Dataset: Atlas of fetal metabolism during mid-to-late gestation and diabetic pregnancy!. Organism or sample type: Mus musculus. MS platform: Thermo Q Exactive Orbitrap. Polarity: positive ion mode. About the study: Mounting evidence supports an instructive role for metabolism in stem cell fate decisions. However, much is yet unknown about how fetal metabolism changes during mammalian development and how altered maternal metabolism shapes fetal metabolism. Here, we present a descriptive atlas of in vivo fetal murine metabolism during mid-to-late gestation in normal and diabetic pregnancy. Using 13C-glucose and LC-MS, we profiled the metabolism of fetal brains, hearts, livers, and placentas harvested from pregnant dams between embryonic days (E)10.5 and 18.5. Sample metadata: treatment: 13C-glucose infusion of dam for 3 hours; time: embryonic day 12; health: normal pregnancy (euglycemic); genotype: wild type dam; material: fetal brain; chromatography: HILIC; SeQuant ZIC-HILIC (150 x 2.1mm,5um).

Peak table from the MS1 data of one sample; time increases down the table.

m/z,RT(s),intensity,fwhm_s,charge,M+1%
101.0710,265,3.7e4,198,-,-
233.0412,265,2.6e4,13,-,-
394.1872,265,2.2e4,61,-,-
84.0806,265,1.4e4,20,-,-
231.0729,268,2.4e5,29,1,11
200.2366,268,1.3e5,39,-,-
168.0760,268,1.2e5,36,-,-
222.1065,268,8.3e4,29,-,-
165.0856,268,7.2e4,29,-,-
136.0751,268,5.6e4,23,-,-
173.1277,268,5.0e4,23,-,-
413.3714,268,4.9e4,29,-,-
307.0919,268,4.7e4,26,-,-
387.0844,268,4.2e4,26,-,-
184.0573,268,4.1e4,32,-,-
409.0661,268,4.0e4,32,-,-
253.1282,268,4.0e4,29,-,-
258.0935,268,3.8e4,26,-,-
247.0470,268,3.6e4,16,-,-
100.1118,268,3.6e4,36,-,-
350.1425,268,3.2e4,29,-,-
175.9982,268,3.1e4,23,-,-
256.0955,268,3.1e4,29,-,-
345.1287,268,3.0e4,16,-,-
373.1619,268,3.0e4,16,-,-
145.0984,268,2.5e4,13,-,-
232.1280,268,2.4e4,23,-,-
210.0782,268,2.3e4,20,-,-
132.0838,271,2.1e5,48,-,-
370.2318,271,2.0e5,32,1,19
159.0271,271,1.5e5,32,-,-
130.0494,271,1.5e5,39,-,-
192.0646,271,1.5e5,26,-,-
258.1072,271,1.2e5,29,-,-
132.1416,271,1.0e5,35,-,-
241.0783,271,9.7e4,32,-,-
204.0794,271,9.2e4,32,-,-
420.1777,271,9.2e4,20,-,-
132.1119,271,7.7e4,29,-,-
136.0210,271,6.9e4,214,-,-
350.1903,271,5.1e4,26,-,-
197.9801,271,4.4e4,23,-,-
144.0814,271,3.9e4,26,-,-
132.0938,271,3.8e4,26,-,-
132.0563,271,3.7e4,19,-,-
144.0955,271,3.7e4,20,-,-
244.0884,271,3.3e4,20,-,-
141.1128,271,2.4e4,16,-,-
444.2678,271,2.3e4,17,-,-
204.1422,274,2.3e5,29,1,18
76.0760,274,2.1e5,32,-,-
200.1753,274,1.7e5,19,-,-
204.1620,274,1.4e5,22,-,-
145.0490,274,1.3e5,35,-,-
204.1064,274,1.1e5,32,-,-
342.3096,274,9.3e4,29,-,-
132.0892,274,7.1e4,26,-,-
204.3561,274,6.7e4,32,-,-
514.3096,274,6.0e4,29,-,-
190.0817,274,5.7e4,25,-,-
132.1223,274,5.7e4,23,-,-
111.0552,274,5.6e4,258,-,-
175.0010,274,4.4e4,36,-,-
144.0835,274,4.1e4,23,-,-
126.0772,274,4.0e4,22,-,-
399.0173,274,3.3e4,19,-,-
206.1693,274,3.3e4,16,-,-
131.0529,274,3.2e4,16,-,-
178.0855,274,2.9e4,36,-,-
152.0700,274,2.9e4,26,-,-
126.0658,274,2.4e4,77,-,-
307.1496,274,2.3e4,29,-,-
187.1071,277,1.4e5,25,-,-
102.0662,277,8.0e4,26,-,-
261.1196,277,5.9e4,144,-,-
122.0687,277,4.4e4,13,-,-
147.0556,277,3.2e4,16,-,-
204.1096,280,2.1e5,36,-,-
119.0827,280,2.0e5,13,-,-
132.1056,280,1.4e5,29,-,-
204.0468,280,9.4e4,29,-,-
217.1171,280,8.8e4,38,-,-
535.2406,280,8.3e4,39,-,-
102.0905,280,6.2e4,19,-,-
413.1392,280,4.2e4,23,-,-
414.1279,280,3.4e4,28,-,-
214.1255,280,2.8e4,29,-,-
204.1017,284,2.3e5,29,-,-
193.0940,284,2.0e5,77,-,-
204.1378,284,1.7e5,25,-,-
186.1118,284,1.6e5,32,-,-
204.0432,284,1.3e5,35,-,-
154.9895,284,7.6e4,35,-,-
203.8907,284,6.0e4,35,-,-
100.1113,284,5.2e4,25,-,-
321.0403,284,4.7e4,29,-,-
207.1255,284,3.6e4,32,-,-
432.2358,284,3.3e4,178,-,-
204.1997,287,2.2e5,29,-,-
204.1497,287,2.1e5,29,-,-
211.0680,287,1.2e5,25,-,-
164.0911,287,9.1e4,79,-,-
286.0954,287,8.2e4,19,-,-
423.1808,287,7.3e4,220,-,-
124.0965,287,4.1e4,44,-,-
280.1373,287,4.0e4,38,-,-
203.8880,287,3.7e4,32,-,-
420.1945,287,3.5e4,60,-,-
132.0974,290,2.0e5,32,-,-
321.2002,290,2.0e5,19,-,-
150.0525,290,2.0e5,35,-,-
150.0512,290,1.8e5,22,-,-
176.1386,290,1.2e5,31,-,-
392.1464,290,1.0e5,35,-,-
193.1539,290,9.5e4,16,-,-
209.0677,290,9.0e4,77,-,-
150.0399,290,7.7e4,19,-,-
320.1799,290,5.8e4,25,-,-
150.0083,290,5.6e4,28,-,-
323.2065,290,5.1e4,16,-,-
202.1179,290,4.9e4,35,-,-
155.0443,290,4.6e4,44,-,-
363.1397,290,4.1e4,25,-,-
150.0706,290,3.9e4,16,-,-
172.0395,290,3.8e4,16,-,-
106.0861,290,3.6e4,44,-,-
491.2141,290,2.8e4,51,-,-
452.3192,290,2.5e4,44,-,-
150.0770,293,1.8e5,19,-,-
150.0372,293,1.7e5,31,-,-
291.0684,293,1.2e5,25,1,26
151.0573,293,1.1e5,22,-,-
445.1627,293,9.6e4,64,-,-
194.0216,293,7.6e4,16,-,-
151.0551,293,6.4e4,25,-,-
288.1902,293,6.3e4,31,-,-
307.0419,293,6.0e4,19,-,-
205.1180,293,5.8e4,25,-,-
388.1875,293,5.3e4,28,-,-
102.0550,293,5.0e4,35,-,-
257.0729,293,4.0e4,28,-,-
248.1052,293,3.7e4,22,-,-
118.0757,296,2.4e5,31,-,-
118.0697,296,1.7e5,28,-,-
118.1879,296,1.4e5,25,-,-
150.0640,296,1.1e5,28,-,-
106.0498,296,4.3e4,22,-,-
201.0861,296,3.4e4,31,-,-
151.0635,296,3.2e4,22,-,-
172.0596,296,2.9e4,25,-,-
273.0468,296,2.7e4,19,-,-
269.0867,299,1.8e5,31,1,21
243.0519,299,1.8e5,22,-,-
119.0158,299,1.2e5,25,-,-
117.9844,299,9.8e4,12,-,-
136.0420,299,9.5e4,28,-,-
176.1274,299,8.2e4,31,-,-
150.0627,299,7.3e4,31,-,-
362.1472,299,5.7e4,25,-,-
184.0631,299,5.3e4,34,-,-
159.0758,299,2.5e4,60,-,-
159.0910,302,6.0e4,31,-,-
249.0597,302,4.9e4,19,-,-
166.0968,302,2.8e4,25,-,-
129.0655,302,2.7e4,35,-,-
409.1849,306,2.2e5,19,1,22
146.0594,306,1.6e5,28,-,-
144.0801,306,8.9e4,28,-,-
473.1758,306,7.0e4,25,-,-
132.0650,306,5.8e4,25,-,-
406.1799,306,5.2e4,28,-,-
257.1230,306,3.5e4,22,-,-
328.2034,306,3.3e4,19,-,-
372.1492,306,2.9e4,19,-,-
118.0530,309,2.3e5,12,-,-
118.1037,309,2.0e5,16,-,-
184.0708,309,1.0e5,28,-,-
332.1451,309,9.9e4,22,-,-
245.0150,309,8.4e4,29,-,-
375.2005,309,4.2e4,28,-,-
456.1016,309,3.8e4,29,-,-
170.0594,309,3.6e4,28,-,-
308.1589,309,3.6e4,19,-,-
182.0475,309,3.1e4,25,-,-
223.0951,309,1.9e4,25,-,-
95.0605,309,1.4e4,48,-,-
350.1015,312,1.5e5,19,1,19
147.0758,312,6.1e4,31,-,-
212.0724,312,4.8e4,16,-,-
114.0547,312,4.2e4,31,-,-
462.7034,312,2.0e4,13,-,-
538.0928,312,2.0e4,22,-,-
404.9831,312,1.9e4,22,-,-
81.0450,312,1.7e4,42,-,-
160.0598,312,1.6e4,13,-,-
261.1432,315,2.0e5,28,-,-
218.0777,315,1.4e5,25,-,-
423.0770,315,1.3e5,22,1,11
295.1274,315,1.2e5,25,1,21
152.0467,315,1.0e5,185,-,-
